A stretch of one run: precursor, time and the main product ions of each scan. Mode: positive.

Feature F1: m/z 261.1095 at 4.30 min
#m/z|Int.
95.048|4
107.023|5
121.071|7
160.955|3
168.136|8
171.082|9
174.062|4
175.071|3
181.109|6
198.095|5
214.148|4
214.217|8
239.092|8
244.230|4
250.097|6
259.110|5
261.113|100

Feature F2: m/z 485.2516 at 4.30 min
#m/z|Int.
121.100|6
123.066|5
124.080|13
145.103|6
158.097|9
177.086|6
185.130|6
195.130|6
199.128|6
211.102|6
214.105|5
221.114|5
221.142|11
230.156|7
232.133|6
242.968|7
279.998|6
284.254|11
383.180|6
388.248|7
410.177|7
411.306|7
411.974|8
425.224|9
432.744|6
437.227|6
440.230|6
467.206|8
467.683|6
468.239|7
471.272|6
482.230|6
482.339|6
483.234|100
483.355|14
485.245|64

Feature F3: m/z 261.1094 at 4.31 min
#m/z|Int.
88.074|7
150.101|7
162.053|5
163.018|9
167.039|6
177.951|8
182.144|8
184.081|8
190.078|9
194.164|9
213.967|6
214.213|10
221.116|6
238.182|8
243.155|6
244.049|5
245.229|7
261.113|100

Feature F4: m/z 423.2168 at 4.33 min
#m/z|Int.
95.049|59
96.052|14
97.071|17
117.090|13
131.091|20
134.106|17
140.097|21
149.022|15
161.115|15
170.095|14
201.137|22
218.113|15
224.099|19
225.113|15
239.102|21
239.148|14
245.110|14
253.115|15
262.112|16
267.086|15
277.163|17
283.174|18
301.695|18
309.146|14
310.154|13
321.150|14
323.245|13
363.195|46
365.182|20
365.224|17
367.182|23
384.358|15
387.269|16
406.266|38
421.212|15
423.221|100

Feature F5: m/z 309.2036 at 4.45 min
#m/z|Int.
95.047|17
97.104|21
101.056|20
121.072|22
123.121|16
125.098|22
127.110|22
136.075|36
155.159|19
159.067|14
182.081|27
183.117|28
195.108|28
200.047|15
202.131|18
209.067|19
210.066|18
210.090|29
231.105|23
233.191|26
242.819|28
253.194|16
263.143|23
269.164|16
285.170|15
291.187|39
294.105|18
299.064|19
307.245|100

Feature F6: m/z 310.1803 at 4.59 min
#m/z|Int.
110.066|3
111.079|2
111.118|2
141.152|4
144.073|3
155.108|2
159.025|3
159.069|11
160.073|5
167.034|4
167.070|5
168.080|5
169.086|4
172.071|5
183.066|10
184.037|3
184.076|17
185.083|14
186.084|7
196.078|6
198.090|18
199.100|7
200.110|3
212.076|4
222.093|10
223.095|4
224.072|3
237.102|5
253.184|3
265.092|3
279.061|3
283.806|3
292.174|7
299.147|2
308.177|5
310.179|100

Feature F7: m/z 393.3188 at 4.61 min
#m/z|Int.
81.068|8
95.087|16
109.101|11
119.087|6
121.100|9
123.115|9
131.084|11
133.100|8
135.119|9
145.100|5
147.118|14
149.133|8
159.119|7
161.130|10
163.074|5
163.145|7
175.145|6
187.078|17
187.147|5
193.124|7
195.135|9
215.179|17
217.196|6
221.152|9
235.175|5
247.173|12
263.188|7
275.197|8
301.214|7
315.237|7
357.280|78
358.284|33
374.305|100
375.307|16
391.198|5
393.322|31

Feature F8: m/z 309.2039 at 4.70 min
#m/z|Int.
95.084|3
112.090|6
121.097|3
136.052|2
153.090|4
159.067|11
160.074|4
163.114|3
175.035|3
176.136|2
185.084|5
189.176|3
198.102|2
204.160|3
208.966|6
210.078|6
216.865|4
219.001|5
223.088|4
223.106|3
227.078|3
242.116|4
249.094|5
262.122|4
264.230|3
265.038|4
265.223|6
268.011|3
275.040|4
275.198|9
299.112|3
304.132|4
307.178|6
307.256|5
309.202|100

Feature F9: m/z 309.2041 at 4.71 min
#m/z|Int.
79.056|2
95.086|3
107.083|3
121.030|3
139.107|3
159.041|3
159.069|11
161.061|2
163.003|3
167.106|2
171.071|2
187.117|2
195.093|6
206.067|3
241.130|4
242.118|3
248.106|3
251.081|3
253.142|3
264.245|3
265.184|4
267.183|3
268.070|2
275.205|2
281.105|2
289.178|2
290.234|2
291.194|6
291.248|3
292.202|3
292.235|2
293.184|5
296.077|3
303.183|3
307.169|7
309.206|100

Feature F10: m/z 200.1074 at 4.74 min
#m/z|Int.
84.085|8
106.069|3
106.992|4
109.035|5
109.052|14
110.056|4
128.951|13
135.940|3
155.082|4
158.964|6
159.951|4
176.973|3
181.161|4
200.106|100

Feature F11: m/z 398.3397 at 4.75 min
#m/z|Int.
79.000|1
81.071|1
90.055|1
95.084|1
115.960|1
130.996|1
149.990|1
159.115|2
182.972|1
185.129|1
188.116|1
211.092|1
222.086|1
228.087|1
232.915|1
254.107|1
255.082|1
260.103|1
265.182|1
291.178|1
335.267|1
343.123|1
344.349|1
345.236|1
346.989|1
350.227|1
355.027|1
356.993|1
377.000|2
389.198|1
395.138|1
396.217|2
396.256|1
396.323|1
396.372|1
398.342|100

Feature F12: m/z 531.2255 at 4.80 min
#m/z|Int.
119.087|6
132.101|5
133.085|7
146.094|7
147.115|5
176.093|5
186.091|5
194.036|5
196.098|7
221.140|9
237.161|7
243.153|6
250.102|34
251.107|6
274.101|6
276.120|19
292.166|6
354.151|14
355.150|9
361.187|6
363.705|5
380.126|5
396.197|100
397.202|25
422.186|18
423.180|6
431.286|5
439.226|5
451.232|5
471.285|7
492.141|6
503.684|6
520.935|6
528.331|13
529.337|14
531.228|66

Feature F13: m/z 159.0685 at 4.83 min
#m/z|Int.
84.082|11
114.970|7
118.048|7
146.962|5
159.068|100

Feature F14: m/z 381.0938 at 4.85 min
#m/z|Int.
91.055|9
116.048|5
133.066|5
136.088|6
145.065|6
147.005|6
152.042|9
180.082|5
183.070|5
222.066|5
223.064|5
227.186|6
232.191|5
240.230|8
259.143|5
264.204|5
269.077|8
275.030|5
287.328|6
293.036|5
293.983|8
294.062|24
302.053|7
310.215|5
313.200|5
318.172|5
335.088|19
336.094|5
337.094|9
340.131|6
344.706|8
361.144|6
379.077|8
379.183|8
379.296|5
381.093|100

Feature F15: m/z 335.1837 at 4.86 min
#m/z|Int.
113.057|5
127.039|4
131.086|5
146.087|7
164.097|6
166.086|3
187.152|4
189.054|4
197.058|5
205.097|6
207.141|4
209.121|6
218.016|5
227.060|7
259.119|6
270.181|6
276.090|5
283.129|4
299.238|5
300.233|5
301.243|4
303.085|5
304.145|4
309.256|3
312.081|6
315.204|4
319.115|4
324.105|8
324.162|6
333.206|11
335.183|100

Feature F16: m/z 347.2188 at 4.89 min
#m/z|Int.
82.071|7
97.105|8
99.043|9
107.085|9
121.104|9
123.118|10
130.924|8
133.106|8
141.048|7
155.141|10
164.136|8
169.080|8
187.085|6
207.171|7
210.219|10
211.082|7
225.179|7
226.216|6
241.214|6
242.238|6
249.221|7
252.142|8
255.174|7
280.149|11
280.214|5
287.191|6
293.107|6
301.139|11
309.135|6
313.223|8
328.234|10
329.223|11
331.244|7
332.233|7
334.119|8
347.220|100

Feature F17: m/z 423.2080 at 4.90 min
#m/z|Int.
123.027|4
137.062|7
213.062|4
214.183|4
214.987|3
237.094|6
238.103|4
239.118|5
251.104|5
262.104|5
263.180|3
264.085|6
264.156|4
276.113|4
300.232|5
320.148|15
321.145|5
338.156|19
339.152|7
346.125|8
353.230|3
380.201|63
381.208|15
402.265|4
403.302|5
404.171|3
404.250|3
405.250|4
405.316|4
406.189|11
407.183|8
407.328|5
414.717|4
421.257|5
421.285|5
423.208|100

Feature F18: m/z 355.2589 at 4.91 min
#m/z|Int.
93.069|8
99.987|5
107.084|5
109.101|5
117.071|8
119.082|10
121.100|5
122.105|5
131.087|7
133.100|10
141.009|6
149.132|11
159.066|6
159.117|10
161.129|5
165.133|6
173.065|5
173.133|11
175.144|8
181.119|7
185.134|8
187.001|5
209.150|5
247.118|5
275.202|8
278.240|5
295.155|9
301.183|5
310.275|5
314.093|5
315.105|6
319.206|7
321.173|8
323.200|5
353.320|5
355.256|100

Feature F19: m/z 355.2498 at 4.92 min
#m/z|Int.
81.036|3
81.070|7
90.017|2
105.067|3
106.066|2
107.086|4
108.056|3
116.071|2
119.086|4
122.103|3
128.066|2
133.100|5
135.113|5
146.102|3
148.119|3
155.091|3
159.116|4
160.121|2
171.124|5
172.016|3
179.066|2
181.121|4
207.151|3
210.154|2
232.124|3
243.088|3
254.135|4
255.215|4
257.016|2
275.138|3
288.130|2
291.193|3
299.154|3
326.062|2
353.167|3
355.248|100

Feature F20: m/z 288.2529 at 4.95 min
#m/z|Int.
86.059|8
113.087|10
117.090|7
118.124|14
123.094|11
125.088|10
125.130|5
144.096|5
145.098|7
151.006|7
153.131|9
154.986|10
183.050|6
189.130|6
202.013|7
206.100|6
207.123|5
221.068|8
228.237|8
231.089|7
237.164|6
243.249|6
247.167|9
265.894|7
270.208|8
270.249|17
271.112|9
272.118|10
275.139|9
288.255|100

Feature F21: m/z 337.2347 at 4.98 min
#m/z|Int.
80.039|5
99.082|4
107.083|5
109.100|6
133.094|7
146.104|6
154.060|4
162.101|5
171.088|4
193.123|7
195.130|5
217.142|5
218.197|5
219.204|6
225.069|6
227.201|5
229.163|4
235.136|7
242.035|6
251.091|4
259.118|8
263.205|4
282.183|4
282.212|4
296.077|7
298.134|5
300.145|5
300.240|6
301.209|10
317.202|4
317.657|8
317.864|4
319.227|5
331.137|6
335.218|12
337.238|100

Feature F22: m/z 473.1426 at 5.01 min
#m/z|Int.
85.029|44
123.119|46
133.099|42
163.113|86
173.125|66
211.085|63
239.158|58
240.231|44
277.223|42
278.139|51
281.177|71
284.230|42
294.115|42
297.217|44
349.120|61
351.188|53
358.282|46
373.078|49
377.399|46
403.140|53
413.203|78
427.118|85
431.243|70
435.294|56
435.728|47
439.277|58
444.336|47
447.174|95
448.199|42
450.221|44
470.230|56
470.322|92
470.375|49
471.261|56
471.310|98
471.356|100

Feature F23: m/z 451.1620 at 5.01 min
#m/z|Int.
86.059|100
89.061|7
125.098|8
153.043|17
159.115|12
161.136|8
179.068|7
190.031|8
210.084|10
213.967|8
226.143|7
240.067|7
240.106|9
243.213|7
244.056|8
246.017|8
252.155|7
260.069|7
271.034|7
271.211|10
297.153|7
316.078|10
333.240|9
334.088|8
411.293|10
414.302|8
415.292|7
419.139|31
420.130|10
421.140|14
422.133|9
431.310|8
434.312|8
448.347|10
449.251|15
451.165|9

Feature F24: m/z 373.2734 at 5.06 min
#m/z|Int.
106.076|9
107.085|11
119.084|9
135.080|9
135.117|28
145.103|21
147.115|14
149.098|12
149.133|18
159.115|22
161.134|12
167.103|9
175.153|15
199.148|21
201.167|21
205.089|10
207.138|11
211.144|18
215.182|23
227.179|9
235.164|10
249.164|17
249.187|10
259.162|12
265.077|10
309.255|15
319.240|17
326.212|9
327.265|51
328.273|21
337.244|36
338.281|10
355.265|100
356.268|40
357.280|61
373.277|73

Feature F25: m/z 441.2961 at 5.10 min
#m/z|Int.
89.059|6
91.050|6
97.064|7
120.075|8
123.116|6
126.095|6
166.088|5
168.115|6
169.105|18
171.117|5
175.152|5
177.168|9
191.058|6
210.190|8
219.176|7
221.091|5
227.145|5
245.161|6
259.062|6
262.989|6
325.145|7
349.166|7
361.271|6
391.153|8
396.129|6
396.809|8
398.079|7
398.205|6
406.275|6
414.162|5
421.309|13
423.317|6
439.234|7
439.298|6
439.351|7
441.300|100

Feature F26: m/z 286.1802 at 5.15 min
#m/z|Int.
75.045|6
82.077|5
85.100|5
98.097|4
100.945|6
130.069|5
132.046|5
137.135|5
143.098|4
147.108|4
154.066|4
158.057|10
159.066|5
162.053|9
162.117|4
166.064|5
170.064|6
172.077|13
175.060|8
184.075|12
185.082|15
186.062|6
186.088|6
196.075|11
197.080|5
201.055|7
201.078|4
210.093|5
211.099|4
217.102|5
228.141|4
254.162|6
268.223|8
284.166|16
284.221|4
286.179|100

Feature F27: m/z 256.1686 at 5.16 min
#m/z|Int.
89.057|2
90.874|3
91.053|2
93.056|2
98.098|2
125.110|2
128.010|3
130.062|3
151.115|2
154.027|5
155.014|3
158.058|3
159.069|55
160.074|7
166.063|2
167.081|2
168.087|3
172.075|31
173.080|7
174.092|2
177.038|3
178.102|6
179.167|2
184.075|22
184.150|2
185.081|10
185.131|1
186.090|4
202.875|2
221.109|2
223.032|2
236.236|2
239.144|2
254.082|2
254.138|2
256.170|100

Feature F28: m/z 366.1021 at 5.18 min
#m/z|Int.
174.050|2
192.044|2
204.048|2
217.044|3
218.051|6
219.069|9
230.063|2
231.058|7
234.006|3
234.090|5
234.999|3
245.074|8
246.083|3
248.021|3
261.016|5
261.106|91
262.020|3
262.110|16
263.049|2
263.107|5
275.028|5
276.040|13
277.046|6
278.066|100
279.071|17
280.062|8
281.062|2
287.123|6
288.128|3
289.046|11
291.042|2
303.063|4
319.093|99
320.098|31
321.098|15
366.100|78

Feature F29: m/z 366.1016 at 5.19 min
#m/z|Int.
86.993|2
217.041|4
218.050|4
219.063|7
231.058|3
235.004|2
245.069|5
246.083|3
248.021|4
261.014|3
261.106|88
262.030|3
262.106|12
263.103|3
275.031|5
276.040|11
277.046|4
278.023|2
278.066|92
279.068|15
280.065|10
281.078|2
287.122|6
289.048|12
303.060|3
319.094|100
320.098|36
321.098|9
366.101|83

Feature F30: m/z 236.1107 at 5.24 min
#m/z|Int.
86.063|1
97.991|1
148.025|1
151.012|1
177.020|1
178.029|1
179.034|1
190.027|2
191.033|1
192.046|3
193.052|5
194.063|5
195.052|1
195.140|1
206.062|12
207.069|3
212.102|2
220.080|2
221.086|1
222.089|2
233.128|2
236.110|100

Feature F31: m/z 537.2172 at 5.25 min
#m/z|Int.
83.085|5
101.057|5
101.093|4
117.094|6
143.086|9
146.055|8
160.062|7
168.095|4
177.145|4
187.144|9
201.164|6
247.159|5
276.131|5
279.162|5
288.088|4
291.190|4
296.101|4
299.175|5
304.080|6
326.263|4
341.679|4
342.258|4
371.256|6
373.817|5
384.226|8
405.216|6
441.376|4
446.178|5
462.181|6
471.247|4
494.317|4
518.182|4
534.320|7
535.340|11
535.384|5
537.213|100

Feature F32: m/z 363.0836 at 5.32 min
#m/z|Int.
109.097|1
113.964|1
149.097|2
178.835|1
179.995|2
191.145|2
204.048|2
205.050|3
207.045|2
211.083|3
218.066|2
222.055|1
222.259|2
224.015|4
225.024|2
235.095|2
238.037|2
242.047|2
245.075|2
255.097|1
258.085|2
259.206|2
266.067|20
267.070|2
268.060|4
269.068|2
273.043|1
273.107|15
278.063|4
302.055|2
317.078|11
318.083|2
345.074|3
346.079|2
361.230|6
363.082|100

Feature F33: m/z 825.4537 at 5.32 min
#m/z|Int.
107.090|1
119.086|11
135.083|2
149.134|2
173.136|2
203.113|3
207.142|2
231.173|2
302.228|2
353.245|2
360.330|2
371.248|4
389.269|2
390.276|2
399.309|2
409.220|2
412.249|3
415.213|8
416.211|4
432.241|2
433.239|6
437.192|100
438.197|26
439.200|4
440.172|2
445.233|2
446.225|2
455.285|2
456.202|2
474.262|2
505.201|2
560.985|2
702.466|2
722.306|2
823.069|2
825.446|2

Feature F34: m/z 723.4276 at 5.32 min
#m/z|Int.
89.060|3
119.084|5
143.088|2
152.062|2
206.085|2
224.929|2
234.180|3
243.147|2
247.176|2
254.109|3
282.107|2
296.233|2
326.268|2
335.178|4
335.220|10
337.236|4
353.242|2
364.094|2
372.258|3
373.279|3
374.291|3
388.244|2
390.273|2
395.248|2
408.323|2
411.250|100
412.254|34
413.263|15
446.120|2
579.412|3
586.379|2
644.335|3
688.043|2
720.404|2
721.394|2
721.445|6

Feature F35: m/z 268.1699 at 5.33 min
#m/z|Int.
130.066|1
145.048|1
154.064|1
159.067|6
160.069|1
168.081|1
172.078|1
173.074|1
177.039|1
180.078|1
183.067|6
184.076|8
185.108|1
196.077|6
197.087|1
198.090|2
210.093|14
211.100|6
212.102|2
224.109|1
225.115|1
268.170|100

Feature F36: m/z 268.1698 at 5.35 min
#m/z|Int.
145.054|1
158.060|1
159.068|7
160.077|1
168.079|1
172.079|2
180.081|1
182.101|1
183.067|4
184.076|5
185.086|1
196.076|4
197.085|2
198.090|1
209.084|1
210.091|14
211.098|6
224.107|1
268.170|100

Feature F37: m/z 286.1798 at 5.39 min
#m/z|Int.
105.071|1
106.085|6
141.126|1
145.047|2
146.062|1
147.085|1
149.093|1
156.085|1
159.070|2
160.076|3
162.061|2
163.057|2
174.049|3
181.098|1
183.067|5
183.123|2
184.077|14
185.083|4
198.089|6
198.124|1
210.092|2
212.104|2
213.111|2
217.074|1
217.096|1
226.120|3
227.203|1
240.136|1
243.035|1
264.147|2
267.228|1
268.170|3
271.210|1
275.127|2
277.130|1
286.179|100

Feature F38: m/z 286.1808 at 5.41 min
#m/z|Int.
114.044|2
121.099|2
128.063|1
141.057|2
144.086|1
145.098|1
153.092|2
156.017|2
158.059|2
159.067|5
162.054|2
167.074|2
168.084|1
174.058|2
176.066|2
183.071|9
184.075|18
185.082|4
186.054|2
186.091|2
187.058|2
196.076|3
198.090|9
199.099|2
212.104|2
216.084|1
226.116|2
227.127|2
233.148|1
240.186|2
245.005|2
251.212|1
254.147|2
258.147|2
270.251|2
286.180|100

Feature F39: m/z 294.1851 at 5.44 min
#m/z|Int.
81.070|2
93.068|3
97.063|4
99.026|3
130.064|2
145.052|2
154.069|2
159.044|5
159.067|39
160.070|5
168.081|2
172.077|15
173.084|6
175.147|2
183.065|8
184.076|24
185.083|18
186.093|5
192.136|2
197.080|4
198.089|10
199.140|2
209.090|3
210.091|29
211.099|8
224.104|8
225.116|13
226.118|3
229.130|3
240.135|4
267.163|2
272.132|2
274.149|2
277.215|3
279.234|2
294.186|100

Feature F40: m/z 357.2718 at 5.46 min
#m/z|Int.
79.055|39
91.053|38
109.100|33
119.084|33
130.061|43
133.062|54
134.109|34
135.118|63
139.076|34
147.114|52
149.134|52
151.109|33
152.084|32
159.121|32
171.112|39
171.137|41
173.174|33
175.145|33
195.147|49
203.149|35
215.138|46
217.195|41
227.122|43
229.195|33
237.137|38
255.207|33
257.229|53
285.019|33
305.206|100
318.214|33
323.237|84
324.243|37
333.181|33
341.248|67
355.235|72
355.275|44

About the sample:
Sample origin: Homo sapiens
Instrument: maXis
Study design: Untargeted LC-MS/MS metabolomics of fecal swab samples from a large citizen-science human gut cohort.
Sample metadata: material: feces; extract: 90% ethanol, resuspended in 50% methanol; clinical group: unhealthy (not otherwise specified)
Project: AmericanGut3K dataset
